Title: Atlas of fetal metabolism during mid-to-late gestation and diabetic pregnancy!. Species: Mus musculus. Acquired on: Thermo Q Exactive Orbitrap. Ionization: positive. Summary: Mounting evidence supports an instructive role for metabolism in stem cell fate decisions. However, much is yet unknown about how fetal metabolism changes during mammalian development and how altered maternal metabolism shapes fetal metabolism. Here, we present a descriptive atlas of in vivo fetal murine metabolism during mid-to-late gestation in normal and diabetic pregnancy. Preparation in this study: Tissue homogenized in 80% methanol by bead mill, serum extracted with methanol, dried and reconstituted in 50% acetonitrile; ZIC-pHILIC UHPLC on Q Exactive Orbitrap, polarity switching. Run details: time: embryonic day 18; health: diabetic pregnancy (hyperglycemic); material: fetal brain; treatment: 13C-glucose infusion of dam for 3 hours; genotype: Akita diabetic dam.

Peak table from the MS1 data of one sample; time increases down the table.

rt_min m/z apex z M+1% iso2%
0.30 316.283 4.9e3 - - -
0.35 144.080 4.7e3 - - -
0.35 170.080 4.4e3 - - -
0.35 190.143 4.1e3 - - -
0.41 166.064 4.9e3 - - -
0.41 128.081 4.2e3 - - -
0.46 283.101 5.6e3 - - -
0.46 423.247 5.5e3 - - -
0.46 257.098 4.5e3 - - -
0.46 166.049 4.2e3 - - -
0.52 645.123 5.0e3 - - -
0.58 104.074 4.9e3 - - -
0.63 112.050 5.0e3 - - -
0.63 208.001 4.7e3 - - -
0.63 371.028 4.7e3 - - -
0.63 177.085 4.6e3 - - -
0.63 166.143 4.4e3 - - -
0.63 129.127 4.2e3 - - -
0.69 212.011 3.4e4 - - -
0.69 113.060 4.4e3 - - -
0.69 421.197 4.3e3 - - -
0.75 231.050 5.6e3 - - -
0.75 130.065 4.4e3 - - -
0.80 218.110 5.8e3 - - -
0.80 123.117 4.2e3 - - -
0.80 315.148 4.1e3 - - -
0.86 212.175 3.6e4 - - -
0.86 104.099 5.6e3 - - -
0.92 171.185 1.1e4 - - -
0.92 157.133 5.3e3 - - -
0.92 199.096 4.9e3 - - -
0.92 627.112 4.8e3 - - -
0.92 243.194 3.9e3 - - -
0.97 82.053 5.6e3 - - -
0.97 215.157 5.2e3 - - -
0.97 241.179 4.2e3 - - -
1.03 171.120 7.5e3 - - -
1.03 262.123 5.5e3 - - -
1.09 212.115 2.0e4 - - -
1.09 154.990 1.3e4 - - -
1.09 134.081 5.0e3 - - -
1.09 100.039 4.6e3 - - -
1.09 140.070 3.9e3 - - -
1.15 241.144 4.4e3 - - -
1.20 205.143 6.0e3 - - -
1.20 194.153 5.5e3 - - -
1.20 211.143 4.8e3 - - -
1.20 251.199 4.8e3 - - -
1.31 212.060 6.3e4 - - -
1.46 441.786 1.6e5 - - -
1.46 81.281 1.6e5 - - -
1.46 89.729 1.4e5 - - -
1.51 676.489 1.8e5 - - -
1.51 199.168 1.8e5 - - -
1.51 72.043 1.7e5 - - -
1.51 78.391 1.4e5 - - -
1.51 84.731 1.4e5 - - -
1.51 614.480 1.3e5 - - -
1.51 86.727 1.1e5 - - -
1.56 408.367 1.8e5 - - -
1.56 149.023 1.7e5 - - -
1.56 283.407 1.6e5 - - -
1.56 280.386 1.5e5 - - -
1.56 294.205 1.5e5 - - -
1.56 87.399 1.5e5 - - -
1.56 135.080 1.3e5 - - -
1.56 612.536 1.2e5 - - -
1.56 75.389 1.0e5 - - -
1.61 196.169 1.6e5 - - -
1.61 141.136 1.5e5 - - -
1.61 729.587 1.4e5 - - -
1.61 240.231 1.4e5 - - -
1.61 128.107 1.3e5 - - -
1.61 81.069 1.3e5 - - -
1.66 719.539 1.8e5 - - -
1.66 118.065 1.5e5 - - -
1.66 224.200 1.4e5 - - -
1.66 182.153 1.4e5 - - -
1.66 179.179 1.1e5 - - -
1.76 403.173 1.8e5 - - -
1.76 207.158 1.8e5 - - -
1.76 198.148 1.6e5 - - -
1.76 544.338 1.4e5 - - -
1.76 135.116 1.4e5 - - -
1.76 256.249 1.1e5 - - -
1.81 480.306 1.7e5 - - -
1.81 520.337 1.6e5 - - -
1.81 175.089 1.5e5 - - -
1.81 330.262 1.5e5 - - -
1.86 244.226 1.7e5 - - -
1.86 305.263 1.7e5 - - -
1.86 183.101 1.5e5 - - -
1.86 203.138 1.4e5 - - -
1.86 169.122 1.0e5 - - -
1.86 207.137 7.4e4 - - -
1.91 256.164 1.5e5 - - -
1.91 400.242 1.4e5 - - -
1.96 215.175 1.5e5 - - -
1.96 193.156 1.3e5 - - -
1.96 125.096 1.3e5 - - -
